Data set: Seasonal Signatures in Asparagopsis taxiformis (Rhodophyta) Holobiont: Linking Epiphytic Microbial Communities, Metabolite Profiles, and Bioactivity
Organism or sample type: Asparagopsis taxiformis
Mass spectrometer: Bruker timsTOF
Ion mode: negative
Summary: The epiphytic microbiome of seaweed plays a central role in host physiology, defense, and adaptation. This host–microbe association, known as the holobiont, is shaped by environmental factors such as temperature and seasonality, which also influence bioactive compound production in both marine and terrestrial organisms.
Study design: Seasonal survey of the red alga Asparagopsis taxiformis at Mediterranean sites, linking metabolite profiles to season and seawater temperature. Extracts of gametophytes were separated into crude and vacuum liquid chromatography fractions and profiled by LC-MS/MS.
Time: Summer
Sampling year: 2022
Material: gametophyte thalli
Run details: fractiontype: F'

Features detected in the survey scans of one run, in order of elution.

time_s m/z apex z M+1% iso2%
637 689.4963 1.3e3 - - -
637 689.1184 1.1e3 - - -
639 734.3103 3.7e3 - - -
639 328.2859 3.2e3 - - -
639 736.2896 2.6e3 - - -
639 344.2809 2.6e3 - - -
639 237.0991 2.3e3 - - -
639 345.2830 1.8e3 - - -
641 282.2807 2.9e3 - - -
641 418.3437 2.3e3 - - -
641 365.2845 2.3e3 - - -
641 549.4230 2.2e3 - - -
641 749.5432 1.9e3 - - -
641 435.2974 1.7e3 - - -
641 649.3077 1.5e3 - - -
641 701.4037 1.4e3 - - -
641 688.3822 1.3e3 - - -
643 659.4932 4.0e3 - - -
643 732.2950 3.9e3 - - -
643 485.2718 3.7e3 - - -
643 409.3109 3.4e3 - - -
643 729.4348 3.1e3 - - -
643 198.8979 3.1e3 - - -
643 443.1418 2.5e3 - - -
643 510.2635 2.4e3 - - -
643 585.3604 2.2e3 - - -
643 487.2692 2.0e3 - - -
643 691.5204 1.9e3 - - -
643 751.5381 1.9e3 - - -
643 540.3287 1.8e3 - - -
643 217.8540 1.6e3 - - -
643 455.2714 1.6e3 - - -
643 555.3100 1.6e3 - - -
643 523.3381 1.5e3 - - -
643 733.4367 1.5e3 - - -
643 171.1031 1.3e3 - - -
645 419.1518 3.3e3 - - -
645 515.2818 2.7e3 - - -
645 785.5432 2.7e3 - - -
645 791.5444 2.6e3 - - -
645 363.1852 2.5e3 - - -
645 425.1859 2.2e3 - - -
645 732.3311 2.2e3 - - -
645 771.5276 2.1e3 - - -
645 596.3774 2.0e3 - - -
645 517.2813 1.6e3 - - -
645 553.3122 1.5e3 - - -
645 609.4391 1.4e3 - - -
645 737.5275 1.3e3 - - -
645 874.5185 1.3e3 - - -
647 534.3042 3.5e3 - - -
647 495.3225 3.4e3 - - -
647 788.6730 3.2e3 - - -
647 621.4814 2.8e3 - - -
647 614.5366 2.6e3 - - -
647 421.1494 1.8e3 - - -
647 705.4995 1.5e3 - - -
647 421.2811 1.2e3 - - -
648 569.3294 4.3e3 1 45 47
648 597.3689 4.1e3 1 50 -
648 232.9254 4.0e3 - - -
648 801.5727 4.0e3 1 56 -
648 746.3467 3.2e3 - - -
648 481.3031 3.0e3 - - -
648 550.3860 2.6e3 - - -
648 429.2132 2.6e3 - - -
648 311.1176 2.5e3 - - -
648 1175.7763 2.3e3 1 80 -
648 719.7220 2.3e3 - - -
648 647.3066 2.1e3 - - -
648 433.2634 1.7e3 - - -
648 511.2608 1.7e3 - - -
648 657.4587 1.7e3 - - -
648 129.0560 1.6e3 - - -
648 660.4952 1.6e3 - - -
648 526.3129 1.4e3 - - -
648 757.4281 1.3e3 - - -
650 743.4486 4.6e3 - - -
650 382.3328 4.4e3 - - -
650 561.4384 4.2e3 1 44 -
650 949.4301 3.9e3 1 53 54
650 501.4168 3.5e3 - - -
650 299.0449 3.5e3 - - -
650 935.4148 3.3e3 - - -
650 718.5995 3.2e3 - - -
650 865.5250 3.1e3 - - -
650 707.4096 3.0e3 - - -
650 925.3861 3.0e3 1 56 74
650 845.6372 2.7e3 - - -
650 527.4475 2.7e3 - - -
650 779.5172 2.4e3 - - -
650 707.5804 2.2e3 - - -
650 719.4473 2.2e3 - - -
650 669.6049 2.1e3 - - -
650 755.5280 2.1e3 - - -
650 719.5121 2.0e3 3 83 -
650 719.1994 2.0e3 - - -
650 718.8766 2.0e3 - - -
650 718.9275 1.9e3 - - -
650 719.7444 1.9e3 - - -
